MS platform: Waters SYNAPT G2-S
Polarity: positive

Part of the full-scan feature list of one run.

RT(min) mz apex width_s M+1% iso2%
12.27 797.541 2.4e2 9 - -
12.27 602.598 2.4e2 4 - -
12.28 475.308 3.5e2 2 - -
12.28 526.324 3.3e2 8 - -
12.28 826.577 3.1e2 4 - -
12.28 688.163 2.8e2 3 - -
12.28 625.380 2.6e2 10 - -
12.28 569.312 2.4e2 4 - -
12.28 1024.644 2.2e2 5 - -
12.28 807.615 2.1e2 4 - -
12.28 517.388 1.9e2 4 - -
12.28 611.367 5.4e2 7 - -
12.28 858.546 4.4e2 5 - -
12.28 399.314 4.0e2 6 - -
12.28 606.552 4.0e2 3 - -
12.28 927.740 3.9e2 12 - -
12.28 1021.394 3.8e2 4 - -
12.28 377.333 3.1e2 12 - -
12.28 759.576 2.2e2 3 - -
12.28 527.400 4.5e2 13 - -
12.28 619.323 4.0e2 9 - -
12.28 561.407 3.3e2 7 - -
12.28 810.544 3.2e2 18 - -
12.28 265.257 3.0e2 18 - -
12.28 856.523 2.6e2 3 - -
12.28 740.544 2.4e2 6 - -
12.28 628.619 2.3e2 2 - -
12.28 540.459 2.1e2 2 - -
12.28 740.652 2.0e2 2 - -
12.28 596.336 1.9e2 7 - -
12.28 310.317 1.9e2 5 - -
12.29 932.557 5.1e2 2 - -
12.29 815.584 4.5e2 12 - -
12.29 628.425 1.9e2 11 - -
12.30 773.537 3.4e2 8 - -
12.30 385.186 2.4e2 4 - -
12.31 600.483 4.9e2 4 - -
12.31 767.670 4.5e2 10 - -
12.31 625.325 4.3e2 2 - -
12.31 267.274 3.5e2 13 - -
12.31 372.354 3.3e2 8 - -
12.31 589.494 3.0e2 4 - -
12.31 647.308 2.8e2 3 - -
12.31 301.147 2.7e2 11 - -
12.31 1037.413 2.2e2 2 - -
12.31 937.588 5.0e2 24 - -
12.31 517.380 4.9e2 3 - -
12.31 301.291 4.7e2 4 - -
12.31 453.293 4.6e2 10 - -
12.31 443.344 4.0e2 2 - -
12.31 369.357 3.8e2 19 - -
12.31 907.545 3.4e2 6 - -
12.31 203.184 3.3e2 3 - -
12.31 537.324 3.0e2 3 - -
12.31 269.273 2.8e2 9 - -
12.31 496.427 2.2e2 5 - -
12.32 935.577 4.9e2 5 - -
12.32 577.318 4.9e2 11 - -
12.32 628.839 3.3e2 8 - -
12.32 761.482 2.9e2 10 - -
12.32 628.725 2.8e2 5 - -
12.32 605.495 2.8e2 10 - -
12.32 858.530 2.7e2 2 - -
12.32 628.478 2.6e2 8 - -
12.32 183.199 2.6e2 4 - -
12.32 663.467 2.0e2 8 - -
12.33 187.149 2.9e2 16 - -
12.33 408.348 2.6e2 11 - -
12.33 580.548 2.0e2 6 - -
12.33 457.293 1.8e2 3 - -
12.34 350.261 4.6e2 8 - -
12.34 421.357 3.3e2 7 - -
12.34 661.391 2.7e2 8 - -
12.34 531.421 2.3e2 7 - -
12.34 601.519 2.1e2 7 - -
12.35 870.575 5.0e2 9 - -
12.35 850.532 4.5e2 7 - -
12.35 313.281 4.1e2 10 - -
12.35 688.534 3.9e2 13 - -
12.35 581.356 3.9e2 3 - -
12.35 611.556 3.5e2 6 - -
12.35 789.510 2.8e2 5 - -
12.35 140.005 2.5e2 5 - -
12.35 628.713 2.4e2 5 - -
12.35 475.308 2.4e2 3 - -
12.35 95.088 1.9e2 6 - -
12.36 805.511 4.8e2 22 - -
12.36 526.324 4.1e2 15 - -
12.36 632.576 3.5e2 18 - -
12.36 716.450 2.5e2 7 - -
12.36 496.346 2.4e2 7 - -
12.36 1056.396 1.7e2 4 - -
12.37 949.537 4.0e2 7 - -
12.37 850.576 3.9e2 8 - -
12.37 589.530 3.9e2 7 - -
12.37 385.074 3.8e2 9 - -
12.37 702.507 2.0e2 7 - -
12.37 491.383 1.9e2 5 - -
12.40 628.613 3.9e2 6 - -
12.40 540.455 3.3e2 6 - -
12.40 511.196 3.2e2 16 - -
12.40 475.350 3.2e2 8 - -
12.40 963.814 3.1e2 11 - -
12.40 628.765 2.5e2 10 - -
12.42 810.541 4.0e2 10 - -
12.42 913.598 3.6e2 14 - -
12.42 928.742 3.1e2 10 - -
12.42 771.628 3.0e2 5 - -
12.42 628.471 2.8e2 7 - -
12.42 421.245 2.6e2 3 - -
12.42 150.116 2.6e2 7 - -
12.42 277.221 2.4e2 7 - -
12.42 789.577 4.4e2 5 - -
12.42 524.376 3.8e2 11 - -
12.42 299.263 3.6e2 3 - -
12.42 482.413 3.5e2 6 - -
12.42 351.106 2.9e2 10 - -
12.42 629.416 2.8e2 8 - -
12.42 898.629 2.7e2 2 - -
12.42 359.300 2.6e2 6 - -
12.42 263.242 2.5e2 5 - -
12.42 383.319 2.5e2 7 - -
12.42 851.585 2.5e2 3 - -
12.43 241.242 5.2e2 8 - -
12.43 282.285 3.9e2 21 - -
12.43 457.334 3.3e2 8 - -
12.43 350.265 2.9e2 7 - -
12.44 871.582 3.7e2 8 - -
12.44 576.584 3.0e2 13 - -
12.44 581.344 2.9e2 4 - -
12.45 600.480 5.1e2 5 - -
12.45 625.322 4.0e2 7 - -
12.45 627.480 4.0e2 12 - -
12.45 927.751 3.7e2 11 - -
12.45 907.552 3.6e2 10 - -
12.45 170.133 3.3e2 12 - -
12.45 345.251 3.2e2 13 - -
12.45 383.288 3.1e2 8 - -
12.45 929.550 2.8e2 9 - -
12.45 488.371 2.7e2 10 - -
12.45 628.788 1.9e2 12 - -
12.45 322.318 5.3e2 23 - -
12.45 749.529 5.0e2 14 - -
12.45 523.366 4.7e2 4 - -
12.45 510.697 4.3e2 8 - -
12.45 788.499 4.3e2 5 - -
12.45 935.584 4.2e2 3 - -
12.45 580.538 3.7e2 7 - -
12.45 549.499 3.5e2 28 - -
12.45 345.285 3.3e2 7 - -
12.45 95.088 3.2e2 5 - -
12.45 773.537 3.0e2 3 - -
12.45 628.929 2.9e2 6 - -
12.45 377.335 2.4e2 4 - -
12.45 646.812 2.3e2 7 - -
12.45 401.261 2.0e2 3 - -
12.45 739.643 1.8e2 3 - -
12.45 526.439 5.2e2 3 - -
12.45 443.343 4.7e2 16 - -
12.45 343.237 4.2e2 5 - -
12.45 625.377 4.1e2 10 - -
12.45 417.340 4.0e2 3 - -
12.45 444.343 3.6e2 15 - -
12.45 890.599 3.6e2 5 - -
12.45 344.306 3.5e2 4 - -
12.45 595.329 3.4e2 8 - -
12.45 614.455 3.4e2 6 - -
12.45 599.301 2.6e2 4 - -
12.45 927.717 2.3e2 9 - -
12.45 199.079 1.9e2 11 - -
12.45 365.284 1.7e2 4 - -
12.47 854.600 3.8e2 13 - -
12.47 794.701 3.6e2 5 - -
12.47 601.485 3.4e2 3 - -
12.47 762.545 3.3e2 8 - -
12.47 658.490 3.1e2 8 - -
12.47 194.121 3.0e2 11 - -
12.47 628.457 2.7e2 3 - -
12.48 1036.409 4.6e2 5 - -
12.48 908.554 3.5e2 4 - -
12.48 570.434 3.4e2 3 - -
12.48 261.132 2.1e2 5 - -
12.48 363.319 3.7e2 16 - -
12.48 627.492 3.7e2 3 - -
12.48 904.613 3.6e2 14 - -
12.48 203.184 3.3e2 9 - -
12.48 702.518 3.2e2 9 - -
12.49 625.314 4.9e2 2 - -
12.49 589.531 3.6e2 19 - -
12.49 817.599 3.3e2 4 - -
12.49 628.477 3.3e2 3 62 -
12.51 327.241 3.9e2 7 - -
12.51 285.341 3.8e2 15 - -
12.51 614.500 3.0e2 15 - -
12.51 656.574 2.8e2 4 - -
12.51 616.548 3.8e2 11 - -
12.51 407.345 3.8e2 10 - -
12.51 629.519 3.8e2 3 - -
12.51 936.593 3.5e2 4 - -
12.51 740.546 2.8e2 19 - -
